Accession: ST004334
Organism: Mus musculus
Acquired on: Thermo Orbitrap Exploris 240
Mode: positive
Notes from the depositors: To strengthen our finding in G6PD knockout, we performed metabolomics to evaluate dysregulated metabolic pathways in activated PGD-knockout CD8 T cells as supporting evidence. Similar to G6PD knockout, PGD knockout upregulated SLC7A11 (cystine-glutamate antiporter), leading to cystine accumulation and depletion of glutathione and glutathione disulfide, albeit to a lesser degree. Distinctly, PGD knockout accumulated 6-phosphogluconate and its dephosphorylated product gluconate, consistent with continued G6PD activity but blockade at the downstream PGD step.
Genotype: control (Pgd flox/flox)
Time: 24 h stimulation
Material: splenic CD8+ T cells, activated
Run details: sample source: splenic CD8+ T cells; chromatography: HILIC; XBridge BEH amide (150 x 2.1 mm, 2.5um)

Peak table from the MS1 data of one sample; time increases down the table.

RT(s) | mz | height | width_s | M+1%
826 | 127.039 | 1.2e5 | 7 | -
826 | 142.035 | 1.2e5 | 8 | -
826 | 212.149 | 1.1e5 | 8 | -
826 | 525.030 | 1.1e5 | 5 | -
826 | 158.012 | 1.0e5 | 9 | -
826 | 570.999 | 1.0e5 | 7 | -
826 | 237.979 | 8.2e4 | 9 | -
826 | 196.073 | 8.0e4 | 8 | -
826 | 227.659 | 6.9e4 | 4 | -
826 | 181.028 | 6.7e4 | 11 | -
826 | 171.055 | 6.1e4 | 7 | -
826 | 207.005 | 5.8e4 | 8 | -
826 | 256.928 | 4.6e4 | 20 | -
826 | 175.985 | 4.5e4 | 8 | -
826 | 195.117 | 4.2e4 | 36 | -
827 | 523.972 | 3.5e5 | 7 | 18
827 | 248.035 | 3.0e5 | 8 | -
827 | 133.086 | 3.0e5 | 105 | -
827 | 599.979 | 2.5e5 | 5 | -
827 | 186.052 | 2.2e5 | 5 | -
827 | 444.032 | 2.1e5 | 7 | 11
827 | 234.087 | 2.0e5 | 7 | -
827 | 506.945 | 2.0e5 | 9 | 24
827 | 272.071 | 2.0e5 | 8 | -
827 | 170.053 | 1.8e5 | 7 | -
827 | 360.150 | 1.6e5 | 8 | 14
827 | 506.958 | 1.6e5 | 7 | 18
827 | 604.922 | 1.5e5 | 5 | 24
827 | 582.953 | 1.4e5 | 5 | -
827 | 170.054 | 1.2e5 | 5 | -
827 | 337.142 | 9.7e4 | 41 | -
827 | 257.178 | 8.5e4 | 11 | -
827 | 565.982 | 7.5e4 | 7 | -
827 | 468.122 | 6.4e4 | 8 | -
827 | 702.898 | 6.0e4 | 5 | -
827 | 192.039 | 5.9e4 | 7 | -
827 | 505.004 | 5.4e4 | 7 | -
827 | 621.949 | 5.1e4 | 5 | -
827 | 242.034 | 4.8e4 | 33 | -
827 | 170.049 | 4.8e4 | 8 | -
827 | 530.034 | 4.7e4 | 7 | -
827 | 680.930 | 4.1e4 | 5 | -
827 | 362.985 | 4.1e4 | 9 | -
828 | 291.130 | 1.0e5 | 6 | -
828 | 325.092 | 5.5e4 | 4 | -
828 | 290.123 | 5.4e4 | 24 | -
828 | 603.938 | 4.0e4 | 6 | -
830 | 505.961 | 1.2e5 | 9 | -
830 | 505.974 | 3.8e4 | 9 | -
832 | 120.966 | 4.5e4 | 20 | -
833 | 142.026 | 6.6e5 | 9 | -
833 | 523.998 | 5.4e5 | 11 | 10
833 | 545.967 | 5.6e4 | 10 | -
833 | 164.008 | 4.8e4 | 8 | -
835 | 240.152 | 3.8e5 | 180 | -
835 | 302.946 | 4.0e4 | 13 | -
838 | 391.284 | 2.5e5 | 42 | -
838 | 213.123 | 1.6e5 | 16 | -
838 | 425.044 | 1.0e5 | 9 | -
838 | 173.078 | 8.2e4 | 44 | -
838 | 624.236 | 7.0e4 | 41 | -
838 | 147.022 | 4.2e4 | 38 | -
839 | 366.053 | 2.9e5 | 12 | -
839 | 227.661 | 2.6e5 | 9 | -
839 | 212.149 | 1.4e5 | 23 | -
839 | 283.122 | 5.0e4 | 40 | -
839 | 888.247 | 4.9e4 | 5 | -
839 | 372.124 | 4.9e4 | 12 | -
839 | 195.117 | 4.7e4 | 26 | -
839 | 421.983 | 4.4e4 | 15 | -
839 | 282.050 | 4.4e4 | 9 | -
840 | 263.054 | 2.1e5 | 13 | 30
840 | 263.050 | 1.8e5 | 13 | -
840 | 342.017 | 1.8e5 | 13 | -
840 | 304.097 | 1.7e5 | 11 | -
840 | 310.176 | 1.3e5 | 9 | 21
840 | 507.072 | 9.1e4 | 9 | -
840 | 353.124 | 7.9e4 | 8 | -
840 | 691.069 | 6.5e4 | 9 | -
840 | 287.086 | 5.9e4 | 11 | -
840 | 388.035 | 5.7e4 | 15 | -
840 | 193.144 | 5.6e4 | 26 | -
840 | 178.159 | 5.3e4 | 25 | -
840 | 563.093 | 4.9e4 | 7 | -
840 | 625.739 | 4.5e4 | 15 | -
840 | 294.227 | 4.2e4 | 20 | -
840 | 250.119 | 4.1e4 | 8 | -
840 | 192.138 | 4.0e4 | 23 | -
840 | 175.985 | 3.9e4 | 21 | -
842 | 427.106 | 5.0e5 | 7 | 15
842 | 185.071 | 4.3e5 | 9 | -
842 | 242.126 | 3.8e5 | 8 | 7
842 | 125.000 | 3.2e5 | 9 | -
842 | 227.658 | 2.8e5 | 7 | -
842 | 487.098 | 1.7e5 | 9 | -
842 | 389.121 | 1.5e5 | 9 | -
842 | 264.047 | 1.5e5 | 13 | -
842 | 451.143 | 1.4e5 | 8 | -
842 | 301.153 | 1.3e5 | 23 | -
842 | 469.153 | 1.2e5 | 7 | -
842 | 168.123 | 1.0e5 | 39 | -
842 | 257.179 | 9.7e4 | 23 | -
842 | 186.221 | 7.5e4 | 91 | -
842 | 585.075 | 7.2e4 | 9 | -
842 | 130.159 | 7.0e4 | 26 | -
842 | 264.134 | 6.9e4 | 7 | -
842 | 406.111 | 6.5e4 | 12 | -
842 | 610.184 | 5.3e4 | 28 | -
842 | 194.117 | 5.2e4 | 21 | -
842 | 465.116 | 4.3e4 | 7 | -
842 | 212.128 | 4.2e4 | 25 | -
842 | 397.151 | 4.2e4 | 9 | -
842 | 420.332 | 4.1e4 | 26 | -
842 | 186.124 | 3.9e4 | 15 | -
843 | 300.169 | 6.2e5 | 27 | 12
843 | 272.138 | 3.2e5 | 22 | 8
843 | 317.148 | 9.3e4 | 15 | -
843 | 222.029 | 7.8e4 | 11 | -
843 | 237.196 | 7.5e4 | 24 | -
843 | 470.261 | 6.4e4 | 8 | -
843 | 207.159 | 6.1e4 | 23 | -
843 | 191.164 | 5.9e4 | 21 | -
843 | 202.180 | 5.9e4 | 28 | -
843 | 303.149 | 5.6e4 | 20 | -
843 | 587.039 | 5.3e4 | 9 | -
843 | 164.143 | 5.2e4 | 84 | -
843 | 369.119 | 4.6e4 | 8 | -
844 | 152.128 | 4.5e5 | 98 | 7
844 | 284.207 | 4.1e5 | 25 | 15
844 | 304.032 | 2.0e5 | 15 | -
844 | 273.122 | 1.9e5 | 21 | -
844 | 235.634 | 1.2e5 | 9 | 30
844 | 349.001 | 1.2e5 | 15 | -
844 | 199.180 | 1.1e5 | 44 | -
844 | 274.106 | 1.1e5 | 27 | -
844 | 275.117 | 8.0e4 | 21 | -
844 | 279.159 | 7.9e4 | 42 | -
844 | 326.014 | 7.8e4 | 15 | -
844 | 199.169 | 7.0e4 | 89 | -
844 | 392.287 | 6.4e4 | 42 | -
844 | 274.154 | 5.9e4 | 18 | -
844 | 304.175 | 5.3e4 | 26 | -
844 | 371.243 | 4.8e4 | 20 | -
844 | 172.109 | 4.5e4 | 18 | -
844 | 634.744 | 4.5e4 | 16 | 85
844 | 136.112 | 4.3e4 | 25 | -
844 | 308.185 | 4.0e4 | 78 | -
844 | 287.222 | 3.9e4 | 16 | -
846 | 340.028 | 1.6e5 | 16 | -
846 | 273.130 | 8.6e4 | 16 | -
846 | 231.091 | 6.7e4 | 28 | -
846 | 382.075 | 6.6e4 | 12 | -
846 | 221.897 | 5.6e4 | 23 | -
846 | 266.105 | 5.5e4 | 23 | -
846 | 197.127 | 5.1e4 | 23 | -
846 | 182.165 | 5.0e4 | 18 | -
846 | 403.232 | 4.9e4 | 17 | -
846 | 395.195 | 4.1e4 | 30 | -
847 | 135.102 | 7.2e5 | 17 | 6
847 | 363.999 | 7.1e4 | 18 | -
847 | 156.077 | 6.5e4 | 14 | -
847 | 364.064 | 6.0e4 | 16 | -
847 | 344.195 | 5.1e4 | 15 | -
847 | 186.058 | 4.8e4 | 41 | -
847 | 276.101 | 4.5e4 | 23 | -
847 | 343.211 | 3.8e4 | 17 | -
848 | 315.152 | 3.7e5 | 9 | -
848 | 302.165 | 2.6e5 | 22 | -
848 | 301.205 | 1.7e5 | 26 | -
848 | 226.122 | 8.8e4 | 60 | -
848 | 130.966 | 6.9e4 | 46 | -
848 | 180.159 | 6.7e4 | 21 | -
848 | 345.179 | 5.6e4 | 15 | -
848 | 155.974 | 5.0e4 | 16 | -
848 | 370.211 | 4.5e4 | 15 | -
850 | 121.966 | 3.6e5 | 15 | -
850 | 167.154 | 2.8e5 | 23 | 11
850 | 196.154 | 1.7e5 | 25 | -
850 | 382.200 | 1.3e5 | 21 | 19
850 | 328.233 | 1.2e5 | 23 | -
850 | 237.911 | 8.8e4 | 20 | -
850 | 149.013 | 8.2e4 | 32 | -
850 | 436.342 | 7.6e4 | 25 | -
850 | 409.200 | 7.2e4 | 23 | -
850 | 219.899 | 6.4e4 | 27 | -
850 | 328.200 | 5.9e4 | 23 | -
850 | 311.163 | 5.6e4 | 25 | -
850 | 250.941 | 5.1e4 | 63 | -
850 | 188.007 | 4.8e4 | 16 | -
850 | 210.899 | 4.8e4 | 15 | -
850 | 212.897 | 4.4e4 | 12 | -
850 | 431.264 | 4.4e4 | 16 | -
851 | 233.915 | 4.8e5 | 26 | 6
851 | 131.118 | 1.9e5 | 53 | -
851 | 123.964 | 1.5e5 | 16 | -
851 | 295.150 | 1.1e5 | 22 | 15
851 | 186.008 | 9.6e4 | 18 | -
851 | 288.253 | 7.3e4 | 47 | -
851 | 219.105 | 6.8e4 | 21 | -
851 | 156.102 | 6.4e4 | 9 | -
